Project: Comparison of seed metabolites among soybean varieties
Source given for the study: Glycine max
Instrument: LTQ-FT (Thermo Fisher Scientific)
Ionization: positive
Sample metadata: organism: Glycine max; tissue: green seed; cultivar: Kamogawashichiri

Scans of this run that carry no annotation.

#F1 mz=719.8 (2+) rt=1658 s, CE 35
383.5 (20), 407.3 (19), 538.9 (22), 606.6 (17), 682.9 (28), 692.3 (41), 702.6 (23), 749.4 (100), 795.3 (29), 900.1 (18), 954.9 (26), 975.0 (71), 976.7 (42), 1106.5 (14)

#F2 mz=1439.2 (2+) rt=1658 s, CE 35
439.4 (25), 457.3 (20), 597.2 (18), 615.3 (76), 633.1 (29), 813.3 (22), 936.5 (15), 975.4 (24), 1274.8 (32), 1275.6 (17), 1348.0 (19), 1355.8 (81), 1356.8 (100), 1357.8 (14)

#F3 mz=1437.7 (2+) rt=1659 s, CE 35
457.2 (17), 517.7 (24), 579.7 (18), 597.6 (40), 615.4 (100), 1103.2 (11), 1106.8 (14), 1124.7 (12), 1274.5 (19), 1275.4 (12), 1354.5 (12), 1355.7 (74), 1766.8 (12), 1898.4 (12)

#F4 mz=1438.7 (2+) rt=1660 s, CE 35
439.2 (35), 579.4 (15), 597.4 (29), 615.3 (84), 633.1 (14), 937.1 (25), 975.1 (27), 1266.0 (23), 1274.9 (22), 1275.6 (17), 1355.7 (75), 1356.4 (100), 1396.2 (15), 1899.9 (13)

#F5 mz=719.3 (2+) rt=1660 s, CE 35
331.1 (63), 339.3 (64), 503.4 (13), 557.3 (33), 576.7 (75), 629.6 (88), 658.5 (18), 660.5 (79), 683.3 (100), 697.3 (44), 699.3 (69), 919.4 (42), 975.3 (95)

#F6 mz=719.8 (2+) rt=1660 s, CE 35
331.1 (19), 345.4 (22), 462.3 (10), 539.9 (23), 550.7 (12), 577.6 (18), 642.1 (20), 669.3 (25), 685.7 (11), 700.3 (23), 956.9 (16), 975.3 (100), 976.1 (32), 1107.4 (46)

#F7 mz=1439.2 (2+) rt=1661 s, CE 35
421.5 (25), 439.3 (24), 457.3 (23), 579.3 (29), 597.5 (30), 615.3 (69), 633.0 (56), 813.0 (38), 975.1 (20), 976.0 (24), 1275.2 (41), 1276.1 (32), 1355.7 (73), 1356.6 (100)

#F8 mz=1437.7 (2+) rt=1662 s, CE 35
403.1 (31), 421.5 (21), 449.5 (18), 457.2 (62), 597.4 (81), 615.2 (100), 633.1 (47), 945.5 (15), 975.3 (37), 1275.0 (51), 1276.3 (14), 1354.5 (36), 1736.7 (28), 1898.6 (28)

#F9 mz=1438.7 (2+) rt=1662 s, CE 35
439.3 (44), 457.2 (26), 597.4 (54), 615.4 (81), 632.9 (23), 765.1 (25), 975.1 (46), 1095.1 (23), 1266.2 (20), 1274.9 (57), 1355.7 (84), 1356.7 (100), 1357.9 (28), 1898.1 (25)

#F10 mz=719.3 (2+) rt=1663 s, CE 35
456.9 (48), 474.1 (12), 475.1 (45), 555.6 (17), 562.6 (35), 574.7 (14), 702.1 (28), 844.5 (100), 862.5 (24), 889.9 (46), 895.6 (70), 957.3 (23), 974.5 (13), 1095.3 (17)

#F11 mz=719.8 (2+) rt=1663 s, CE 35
281.2 (15), 330.4 (32), 440.0 (29), 475.1 (61), 481.5 (20), 537.5 (14), 600.5 (16), 604.7 (14), 607.8 (25), 684.3 (26), 700.6 (17), 861.9 (38), 975.2 (100), 1107.1 (64)

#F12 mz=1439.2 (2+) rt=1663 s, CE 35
439.6 (22), 457.2 (28), 597.3 (50), 614.8 (22), 615.4 (54), 616.4 (24), 632.8 (18), 813.3 (20), 1112.5 (18), 1274.9 (22), 1275.8 (25), 1356.0 (87), 1356.8 (100), 1898.3 (32)

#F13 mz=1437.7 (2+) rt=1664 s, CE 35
421.5 (44), 439.5 (34), 457.5 (14), 579.4 (22), 615.3 (100), 633.1 (71), 651.1 (16), 795.1 (14), 936.6 (22), 974.8 (15), 1098.9 (16), 1275.1 (25), 1355.2 (20), 1356.0 (51)

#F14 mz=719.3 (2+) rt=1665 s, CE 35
457.1 (68), 475.4 (81), 483.3 (26), 492.8 (43), 561.4 (37), 577.4 (30), 590.6 (70), 603.6 (60), 659.6 (28), 667.1 (63), 699.5 (90), 702.7 (86), 827.2 (100), 889.4 (54)

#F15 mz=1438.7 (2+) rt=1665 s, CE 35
421.5 (14), 439.3 (17), 579.5 (25), 597.4 (16), 615.4 (75), 633.6 (14), 813.1 (23), 975.1 (17), 1265.8 (13), 1274.4 (18), 1354.5 (13), 1355.3 (16), 1356.0 (100), 1357.0 (13)

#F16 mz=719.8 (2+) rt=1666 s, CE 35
338.7 (22), 439.3 (15), 457.4 (18), 474.9 (31), 549.2 (21), 556.4 (13), 593.6 (61), 700.3 (20), 701.7 (16), 812.8 (37), 975.1 (100), 983.6 (44), 1101.7 (16), 1108.6 (25)

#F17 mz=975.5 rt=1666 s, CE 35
351.3 (6), 421.4 (34), 438.6 (7), 439.4 (51), 455.6 (9), 457.2 (87), 482.8 (6), 579.4 (12), 597.4 (34), 615.3 (100), 616.3 (7), 633.2 (36), 634.1 (6), 813.3 (24)

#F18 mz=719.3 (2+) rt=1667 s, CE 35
383.4 (32), 437.2 (23), 455.4 (55), 457.2 (25), 475.4 (23), 520.7 (32), 577.4 (29), 622.5 (16), 682.2 (15), 691.7 (56), 699.4 (100), 956.8 (43), 1025.8 (31), 1107.3 (64)

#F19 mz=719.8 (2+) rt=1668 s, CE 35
348.7 (30), 365.3 (34), 411.4 (48), 475.4 (27), 553.5 (36), 577.5 (25), 614.4 (32), 649.3 (23), 675.5 (26), 695.0 (21), 700.5 (27), 916.2 (84), 975.1 (100), 1107.2 (70)

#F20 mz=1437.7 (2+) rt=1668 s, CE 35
421.5 (21), 439.4 (25), 457.3 (29), 474.7 (62), 565.5 (32), 569.4 (21), 579.7 (30), 606.9 (40), 615.4 (64), 1093.7 (26), 1275.3 (33), 1356.0 (100), 1359.5 (22), 1898.0 (41)

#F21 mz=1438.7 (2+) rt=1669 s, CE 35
439.5 (32), 457.4 (65), 579.5 (33), 597.4 (70), 615.3 (100), 813.2 (25), 975.2 (19), 1094.8 (23), 1275.1 (36), 1346.6 (19), 1355.8 (57), 1356.6 (20), 1563.3 (21), 1898.8 (45)

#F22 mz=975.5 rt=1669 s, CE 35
421.4 (23), 437.3 (18), 438.8 (12), 439.5 (29), 455.2 (23), 457.3 (52), 597.4 (63), 613.4 (46), 614.7 (31), 615.4 (100), 630.9 (12), 633.0 (34), 811.1 (12), 813.1 (24)

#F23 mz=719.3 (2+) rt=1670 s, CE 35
379.3 (40), 401.4 (63), 433.4 (22), 456.8 (77), 496.3 (38), 553.6 (33), 576.9 (100), 577.8 (62), 585.4 (34), 588.3 (22), 603.2 (33), 605.6 (74), 831.2 (46), 1108.4 (48)

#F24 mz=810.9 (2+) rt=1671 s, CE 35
666.2 (21), 680.1 (65), 681.0 (13), 722.8 (28), 728.3 (7), 736.6 (100), 737.6 (23), 788.3 (12), 793.3 (11), 1065.5 (11), 1164.6 (24), 1165.6 (11), 1221.7 (10), 1222.7 (7)

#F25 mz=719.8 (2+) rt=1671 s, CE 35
331.1 (9), 383.0 (12), 435.9 (23), 525.5 (9), 561.1 (8), 590.2 (8), 599.4 (10), 700.6 (100), 701.9 (30), 923.1 (49), 936.3 (11), 975.4 (25), 976.3 (12), 1107.9 (17)

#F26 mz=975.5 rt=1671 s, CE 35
421.6 (36), 439.3 (37), 455.4 (36), 456.4 (45), 457.3 (77), 597.3 (53), 613.4 (74), 614.5 (36), 615.3 (100), 630.9 (30), 632.1 (42), 633.2 (52), 811.3 (24), 813.1 (26)

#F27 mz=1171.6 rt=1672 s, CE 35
393.6 (71), 405.2 (35), 423.5 (100), 441.4 (74), 585.2 (53), 595.3 (33), 614.0 (23), 724.9 (71), 810.6 (22), 833.1 (49), 846.6 (32), 1008.7 (71), 1009.4 (64), 1117.1 (39)

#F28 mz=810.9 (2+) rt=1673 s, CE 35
666.1 (19), 667.2 (6), 680.1 (57), 681.1 (11), 722.7 (12), 736.7 (100), 737.6 (16), 788.1 (16), 793.3 (6), 1065.6 (10), 1164.6 (16), 1165.6 (14), 1221.7 (9), 1222.7 (6)

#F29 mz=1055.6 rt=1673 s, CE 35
421.5 (71), 437.0 (64), 565.3 (100), 581.5 (72), 597.4 (72), 601.1 (74), 747.2 (54), 758.6 (68), 810.4 (49), 890.7 (55), 949.2 (78), 981.2 (54), 982.4 (80), 1002.4 (52)

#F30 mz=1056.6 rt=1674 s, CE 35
313.1 (32), 421.5 (49), 439.2 (50), 565.5 (38), 581.3 (83), 582.9 (72), 597.5 (64), 601.3 (54), 741.2 (71), 747.0 (34), 758.9 (100), 776.6 (34), 923.0 (51), 923.9 (40)

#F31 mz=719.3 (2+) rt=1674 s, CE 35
486.0 (36), 512.4 (18), 538.6 (24), 576.6 (26), 577.8 (20), 603.8 (19), 647.1 (52), 671.6 (75), 699.7 (100), 700.6 (17), 809.4 (44), 889.0 (30), 1093.3 (55), 1107.7 (32)

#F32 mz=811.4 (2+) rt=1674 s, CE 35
665.9 (8), 666.6 (10), 680.1 (59), 681.2 (10), 722.4 (8), 723.1 (8), 736.6 (100), 737.6 (23), 788.2 (15), 793.7 (7), 1065.5 (7), 1164.6 (19), 1165.6 (11), 1221.7 (8)

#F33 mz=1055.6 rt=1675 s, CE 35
423.9 (33), 439.5 (100), 565.2 (78), 582.3 (30), 597.5 (64), 601.1 (73), 614.8 (42), 741.2 (71), 747.4 (27), 758.6 (67), 777.1 (49), 922.8 (32), 978.9 (67), 1037.3 (36)

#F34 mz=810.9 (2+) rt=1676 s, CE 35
666.2 (31), 680.1 (99), 681.0 (28), 722.7 (26), 727.8 (12), 736.4 (100), 737.1 (91), 788.2 (24), 793.2 (10), 994.6 (12), 1065.6 (12), 1164.7 (32), 1165.6 (24), 1221.6 (16)

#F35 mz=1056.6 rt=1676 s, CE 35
421.1 (33), 439.3 (100), 457.5 (35), 579.4 (31), 583.2 (45), 597.2 (75), 601.3 (31), 615.7 (30), 723.6 (74), 747.1 (39), 748.2 (30), 759.0 (65), 760.1 (32), 923.0 (34)

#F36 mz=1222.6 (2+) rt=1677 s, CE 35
403.6 (68), 565.2 (77), 601.2 (40), 746.2 (78), 811.3 (50), 978.2 (98), 990.0 (82), 1132.6 (70), 1149.0 (82), 1149.8 (36), 1157.0 (100), 1164.7 (79), 1203.4 (69), 1814.1 (44)

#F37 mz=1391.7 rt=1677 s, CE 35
432.8 (27), 598.3 (43), 601.3 (27), 740.8 (9), 779.8 (24), 871.0 (66), 889.6 (11), 1065.1 (100), 1066.0 (32), 1111.1 (13), 1183.2 (39), 1232.7 (14), 1311.9 (26)

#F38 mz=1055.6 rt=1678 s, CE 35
359.4 (18), 421.3 (54), 439.5 (100), 475.0 (37), 579.4 (20), 583.1 (41), 597.4 (79), 599.4 (23), 741.3 (48), 747.2 (55), 759.3 (28), 777.0 (21), 904.8 (32), 997.4 (23)

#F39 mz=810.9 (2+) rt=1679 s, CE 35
666.2 (19), 679.9 (35), 680.6 (35), 722.7 (15), 727.7 (7), 736.7 (100), 737.6 (14), 788.2 (16), 793.3 (8), 1065.6 (9), 1164.6 (22), 1165.6 (12), 1221.6 (10), 1222.7 (6)

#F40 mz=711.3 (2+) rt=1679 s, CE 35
471.4 (28), 503.7 (19), 537.7 (41), 559.2 (86), 597.7 (100), 599.3 (59), 624.2 (42), 641.6 (19), 656.1 (19), 795.4 (37), 902.2 (62), 911.3 (22), 945.3 (27), 1073.4 (19)

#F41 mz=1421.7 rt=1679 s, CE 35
439.2 (35), 457.4 (24), 517.6 (20), 615.3 (17), 681.7 (18), 813.1 (19), 959.1 (14), 1170.3 (14), 1204.8 (14), 1275.0 (100), 1338.3 (16), 1339.6 (14), 1346.8 (21), 1359.9 (15)

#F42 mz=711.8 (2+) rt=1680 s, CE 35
405.4 (28), 455.2 (20), 500.1 (28), 581.4 (27), 597.3 (55), 598.4 (94), 599.7 (100), 600.4 (34), 649.7 (20), 959.2 (32), 961.3 (37), 1033.5 (38), 1090.9 (52), 1091.5 (53)

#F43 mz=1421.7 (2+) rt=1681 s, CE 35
431.3 (13), 439.3 (18), 535.0 (21), 561.4 (20), 567.4 (17), 597.4 (19), 615.2 (100), 766.0 (28), 936.3 (18), 1226.7 (22), 1241.3 (15), 1267.6 (20), 1275.0 (65), 1339.5 (99)

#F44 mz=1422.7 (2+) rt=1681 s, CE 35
421.5 (25), 439.3 (35), 457.4 (30), 579.4 (19), 615.3 (100), 621.1 (21), 633.2 (24), 813.2 (45), 936.9 (36), 1274.8 (50), 1339.9 (40), 1340.9 (24), 1348.1 (41), 1882.6 (17)

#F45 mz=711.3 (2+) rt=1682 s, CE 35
317.4 (33), 506.3 (33), 512.7 (18), 543.1 (29), 560.3 (20), 597.7 (30), 598.7 (100), 599.5 (48), 661.8 (18), 950.3 (13), 959.3 (51), 968.7 (17), 977.2 (53), 1036.7 (22)

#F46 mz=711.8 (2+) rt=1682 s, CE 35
310.1 (17), 346.3 (20), 349.1 (14), 525.4 (16), 551.6 (41), 598.6 (100), 599.6 (97), 632.7 (42), 675.5 (24), 691.5 (36), 695.9 (91), 811.1 (28), 959.3 (41), 1090.6 (17)

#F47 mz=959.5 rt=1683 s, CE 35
365.1 (4), 421.5 (26), 439.4 (48), 457.4 (71), 475.2 (5), 579.4 (5), 597.4 (25), 615.2 (85), 621.1 (20), 632.9 (41), 651.0 (12), 779.1 (5), 796.8 (7), 813.2 (100)

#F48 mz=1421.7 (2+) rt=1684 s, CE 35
421.4 (100), 439.5 (41), 597.5 (92), 610.0 (61), 633.0 (67), 812.8 (51), 936.7 (47), 959.2 (61), 1204.8 (46), 1273.6 (84), 1275.0 (83), 1339.9 (45), 1346.8 (63), 1348.1 (83)

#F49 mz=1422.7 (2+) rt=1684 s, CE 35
421.6 (28), 439.6 (39), 457.3 (31), 579.6 (17), 597.4 (42), 598.7 (15), 615.3 (99), 633.1 (31), 1179.5 (20), 1267.0 (36), 1275.1 (55), 1339.8 (100), 1347.8 (38), 1348.6 (38)

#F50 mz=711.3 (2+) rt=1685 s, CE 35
337.0 (14), 424.0 (31), 513.6 (38), 528.8 (12), 597.6 (75), 599.6 (100), 664.1 (8), 684.4 (14), 752.1 (20), 758.3 (18), 864.7 (8), 959.5 (20), 1003.8 (34), 1091.1 (9)

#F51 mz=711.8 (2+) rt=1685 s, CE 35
328.4 (25), 393.0 (19), 486.3 (20), 501.4 (24), 549.5 (18), 597.4 (27), 598.5 (70), 599.6 (100), 958.5 (36), 959.4 (54), 960.6 (18), 997.4 (25), 1091.0 (87), 1131.4 (15)

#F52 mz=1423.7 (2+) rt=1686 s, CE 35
421.5 (27), 439.5 (45), 579.5 (21), 597.4 (51), 615.2 (75), 616.4 (37), 633.2 (61), 813.2 (71), 937.1 (23), 1274.8 (57), 1275.9 (31), 1340.0 (100), 1340.8 (32), 1348.1 (64)

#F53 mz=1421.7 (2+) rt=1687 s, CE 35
443.4 (39), 457.5 (26), 588.6 (45), 597.4 (93), 615.3 (87), 705.4 (30), 778.6 (34), 936.7 (100), 1074.7 (36), 1094.4 (30), 1256.3 (64), 1339.2 (38), 1340.0 (34), 1851.4 (28)

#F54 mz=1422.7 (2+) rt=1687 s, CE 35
421.2 (39), 439.6 (46), 457.2 (33), 579.2 (34), 596.9 (25), 615.2 (60), 814.3 (21), 920.1 (23), 936.8 (55), 1274.9 (100), 1276.1 (46), 1340.4 (54), 1348.0 (28), 1349.2 (25)

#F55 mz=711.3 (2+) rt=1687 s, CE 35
318.5 (14), 406.7 (10), 441.5 (10), 471.6 (19), 557.2 (18), 559.0 (25), 597.5 (20), 598.6 (23), 599.5 (100), 623.8 (28), 654.8 (9), 677.6 (9), 693.1 (39), 774.3 (9)

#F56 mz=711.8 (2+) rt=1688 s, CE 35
314.3 (14), 404.2 (15), 435.4 (12), 556.7 (11), 559.3 (100), 568.5 (26), 598.5 (18), 599.5 (78), 639.4 (21), 663.9 (29), 678.3 (17), 758.4 (62), 770.4 (19), 959.4 (20)

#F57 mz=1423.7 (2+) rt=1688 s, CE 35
421.3 (22), 457.3 (34), 487.4 (21), 597.3 (55), 615.2 (98), 616.3 (33), 813.2 (30), 936.9 (24), 1083.0 (22), 1275.0 (78), 1331.5 (35), 1340.3 (100), 1341.3 (41), 1347.6 (38)

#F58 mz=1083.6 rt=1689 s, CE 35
419.4 (34), 437.3 (68), 455.3 (29), 577.4 (8), 581.2 (58), 595.3 (58), 599.3 (23), 613.3 (13), 631.2 (21), 739.2 (58), 757.1 (32), 775.0 (22), 937.2 (100), 966.5 (10)

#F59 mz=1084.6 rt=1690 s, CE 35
419.4 (36), 437.3 (51), 455.1 (22), 581.2 (48), 595.3 (42), 596.4 (10), 599.1 (25), 631.2 (18), 739.1 (58), 740.4 (11), 757.1 (27), 775.3 (20), 937.1 (100), 938.2 (19)

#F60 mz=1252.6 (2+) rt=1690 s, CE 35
439.5 (34), 563.4 (28), 581.0 (28), 615.4 (54), 633.0 (35), 739.2 (30), 811.1 (35), 813.1 (31), 937.1 (100), 1171.5 (29), 1274.9 (59), 1309.1 (46), 1420.6 (27), 1567.4 (30)

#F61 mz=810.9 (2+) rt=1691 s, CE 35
666.1 (26), 680.1 (100), 681.0 (14), 722.6 (21), 736.5 (100), 737.1 (74), 787.9 (17), 788.7 (19), 793.3 (14), 1065.5 (13), 1164.6 (33), 1165.6 (15), 1221.6 (11), 1222.7 (10)

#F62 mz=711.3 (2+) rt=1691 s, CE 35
376.7 (26), 404.4 (27), 473.3 (26), 582.2 (31), 597.7 (100), 599.5 (75), 607.8 (28), 626.2 (22), 651.6 (74), 690.0 (31), 691.4 (24), 743.7 (69), 763.0 (58), 850.1 (77)

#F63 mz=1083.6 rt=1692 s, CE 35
419.5 (37), 437.2 (70), 455.4 (27), 563.2 (10), 581.2 (53), 595.3 (52), 599.1 (18), 613.4 (11), 631.2 (19), 739.2 (54), 745.0 (9), 757.0 (29), 775.1 (26), 937.1 (100)

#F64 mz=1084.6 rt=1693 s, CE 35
419.3 (24), 437.2 (54), 455.2 (20), 563.2 (8), 581.1 (50), 595.3 (44), 599.2 (24), 613.3 (9), 631.2 (21), 739.2 (56), 756.9 (23), 775.2 (21), 937.1 (100), 938.2 (19)

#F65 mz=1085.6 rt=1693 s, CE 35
437.2 (38), 438.4 (20), 455.3 (19), 581.2 (49), 595.3 (35), 596.4 (26), 599.2 (22), 631.2 (24), 739.1 (52), 740.2 (21), 756.8 (31), 775.1 (28), 937.2 (100), 938.2 (49)

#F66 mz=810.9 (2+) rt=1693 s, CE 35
666.2 (31), 679.8 (59), 680.6 (62), 722.7 (29), 728.2 (10), 736.4 (88), 737.1 (100), 787.9 (23), 788.7 (19), 793.2 (12), 1065.6 (15), 1164.6 (36), 1165.7 (20), 1221.6 (18)

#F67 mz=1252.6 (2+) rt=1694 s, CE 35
455.4 (26), 581.2 (32), 611.4 (41), 615.4 (43), 757.2 (44), 813.3 (49), 937.1 (80), 1116.7 (46), 1162.6 (38), 1275.3 (95), 1306.8 (87), 1307.7 (39), 1308.7 (100), 1564.1 (24)

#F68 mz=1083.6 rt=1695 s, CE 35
419.4 (50), 437.3 (87), 455.2 (27), 563.3 (11), 581.1 (45), 595.4 (68), 599.1 (28), 601.4 (8), 613.3 (16), 631.1 (28), 739.2 (64), 757.1 (29), 775.0 (23), 937.2 (100)

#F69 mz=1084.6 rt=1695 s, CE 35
419.4 (29), 437.3 (57), 455.2 (27), 581.1 (57), 595.3 (42), 596.3 (12), 599.1 (23), 631.1 (23), 739.1 (53), 740.3 (19), 757.0 (32), 775.3 (15), 937.1 (100), 938.1 (20)

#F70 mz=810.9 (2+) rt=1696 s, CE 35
665.9 (9), 666.6 (9), 679.9 (38), 680.6 (34), 722.7 (19), 736.6 (100), 737.6 (18), 788.2 (16), 793.3 (6), 1065.6 (9), 1164.7 (19), 1165.6 (11), 1221.6 (7), 1222.6 (7)

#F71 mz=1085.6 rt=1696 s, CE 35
419.4 (21), 437.3 (51), 438.3 (21), 455.4 (20), 581.2 (51), 582.2 (17), 595.3 (38), 599.1 (30), 739.2 (57), 740.2 (21), 757.2 (21), 775.1 (27), 937.1 (100), 938.1 (46)

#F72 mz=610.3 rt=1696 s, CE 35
195.1 (15), 236.3 (7), 365.3 (12), 368.3 (13), 395.3 (4), 396.6 (9), 397.3 (95), 398.3 (28), 436.4 (10), 448.3 (100), 449.2 (25), 450.4 (4), 577.4 (25), 578.4 (8)

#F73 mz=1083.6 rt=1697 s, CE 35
419.4 (31), 437.3 (49), 455.2 (17), 563.2 (7), 580.7 (6), 581.3 (31), 595.3 (43), 599.3 (12), 613.3 (13), 631.2 (18), 739.1 (43), 757.0 (22), 775.0 (16), 937.1 (100)

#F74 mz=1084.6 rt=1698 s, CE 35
419.4 (27), 437.3 (54), 438.3 (11), 455.3 (21), 581.2 (45), 595.3 (46), 599.1 (18), 631.1 (24), 739.2 (84), 740.2 (12), 756.8 (20), 775.3 (17), 937.1 (100), 938.2 (34)

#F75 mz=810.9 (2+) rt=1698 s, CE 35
666.1 (25), 679.8 (57), 680.6 (60), 722.4 (14), 723.2 (18), 736.4 (88), 737.0 (100), 787.9 (19), 788.6 (20), 1065.5 (16), 1164.6 (37), 1165.6 (14), 1221.7 (15), 1222.6 (11)

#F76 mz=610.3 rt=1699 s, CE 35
195.1 (15), 236.2 (9), 365.2 (12), 366.3 (5), 368.3 (9), 395.3 (4), 397.3 (100), 398.3 (23), 436.1 (14), 448.3 (92), 449.3 (21), 577.3 (25), 578.4 (7), 591.5 (3)

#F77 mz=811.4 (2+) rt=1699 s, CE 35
666.2 (15), 679.9 (30), 680.6 (32), 722.7 (14), 736.7 (100), 737.7 (20), 787.9 (8), 788.7 (12), 793.2 (5), 1065.6 (8), 1164.7 (17), 1165.6 (10), 1221.7 (8), 1222.6 (5)

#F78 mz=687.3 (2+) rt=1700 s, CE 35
289.1 (12), 427.0 (18), 436.1 (39), 524.2 (44), 565.3 (35), 583.2 (17), 614.1 (100), 871.3 (15), 889.2 (69), 890.3 (16), 939.0 (44), 940.1 (11), 1065.1 (47), 1085.1 (19)

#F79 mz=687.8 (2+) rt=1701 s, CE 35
427.4 (9), 436.2 (28), 524.0 (23), 565.2 (15), 583.2 (6), 614.2 (100), 871.1 (12), 889.1 (40), 890.2 (13), 939.1 (20), 940.2 (9), 1065.1 (26), 1066.2 (10), 1085.0 (9)

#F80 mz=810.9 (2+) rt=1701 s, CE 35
666.2 (15), 680.1 (55), 681.0 (8), 722.6 (17), 727.7 (5), 736.7 (100), 737.6 (14), 788.2 (17), 994.6 (8), 1065.5 (7), 1164.6 (19), 1165.6 (12), 1221.7 (7), 1222.7 (6)

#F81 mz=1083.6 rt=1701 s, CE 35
419.4 (41), 437.4 (75), 455.3 (45), 581.3 (43), 595.3 (96), 599.2 (52), 631.1 (36), 739.1 (90), 757.0 (100), 774.9 (40), 810.9 (38), 937.1 (100), 966.6 (33), 1063.5 (23)

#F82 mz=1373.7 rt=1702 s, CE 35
414.9 (18), 421.6 (13), 565.3 (26), 583.3 (14), 615.1 (23), 727.4 (12), 853.5 (22), 871.1 (49), 889.1 (100), 939.3 (14), 1047.3 (24), 1065.1 (53), 1211.0 (21), 1226.9 (50)

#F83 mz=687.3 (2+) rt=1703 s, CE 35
289.1 (13), 427.3 (33), 436.1 (72), 470.2 (16), 524.0 (71), 532.9 (13), 565.3 (38), 583.3 (30), 614.1 (100), 871.1 (29), 889.1 (95), 939.2 (78), 1065.2 (73), 1084.9 (26)

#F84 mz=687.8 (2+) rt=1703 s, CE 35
289.0 (9), 427.0 (9), 436.3 (33), 524.1 (46), 533.0 (9), 565.2 (16), 583.3 (11), 614.2 (100), 871.2 (15), 889.2 (42), 890.4 (7), 939.2 (29), 1065.1 (34), 1085.1 (8)

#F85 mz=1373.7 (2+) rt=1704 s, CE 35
421.5 (25), 439.4 (9), 547.6 (11), 565.4 (9), 649.6 (14), 835.3 (11), 871.1 (34), 889.3 (90), 1047.3 (12), 1065.0 (100), 1209.3 (12), 1210.6 (31), 1211.5 (11), 1227.0 (69)

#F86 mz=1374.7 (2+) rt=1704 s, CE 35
439.6 (9), 565.3 (9), 597.1 (12), 709.4 (8), 835.3 (9), 871.2 (39), 889.2 (82), 890.3 (12), 1035.1 (13), 1047.4 (14), 1064.7 (19), 1065.3 (100), 1227.1 (27), 1519.1 (9)

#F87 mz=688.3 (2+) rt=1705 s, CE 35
427.4 (9), 436.1 (20), 518.1 (7), 524.0 (26), 524.8 (8), 565.5 (11), 614.3 (100), 889.1 (33), 890.2 (11), 939.2 (15), 940.2 (10), 1065.1 (30), 1066.2 (11), 1084.9 (7)

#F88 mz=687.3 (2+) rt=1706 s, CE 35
289.0 (9), 415.1 (6), 427.2 (18), 436.2 (31), 524.0 (34), 533.0 (11), 565.4 (26), 583.2 (14), 614.1 (100), 871.1 (16), 889.2 (52), 939.1 (32), 1065.1 (42), 1084.9 (19)

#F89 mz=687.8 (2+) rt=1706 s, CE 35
427.1 (10), 436.2 (38), 524.0 (37), 532.8 (11), 565.4 (12), 583.2 (9), 614.2 (100), 871.2 (11), 889.1 (39), 890.2 (12), 939.1 (29), 940.1 (8), 1065.2 (29), 1066.2 (8)

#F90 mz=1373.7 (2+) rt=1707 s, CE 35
511.6 (14), 597.3 (29), 615.1 (14), 649.1 (15), 835.3 (22), 853.3 (22), 871.1 (30), 889.2 (100), 1065.1 (90), 1153.9 (16), 1193.2 (13), 1197.7 (13), 1208.9 (16), 1227.1 (47)

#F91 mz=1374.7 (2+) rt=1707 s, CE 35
421.4 (16), 432.8 (10), 439.4 (13), 565.3 (11), 597.3 (12), 709.3 (13), 871.2 (19), 889.2 (100), 890.3 (11), 1047.2 (20), 1065.2 (73), 1066.3 (13), 1227.1 (26), 1292.0 (10)
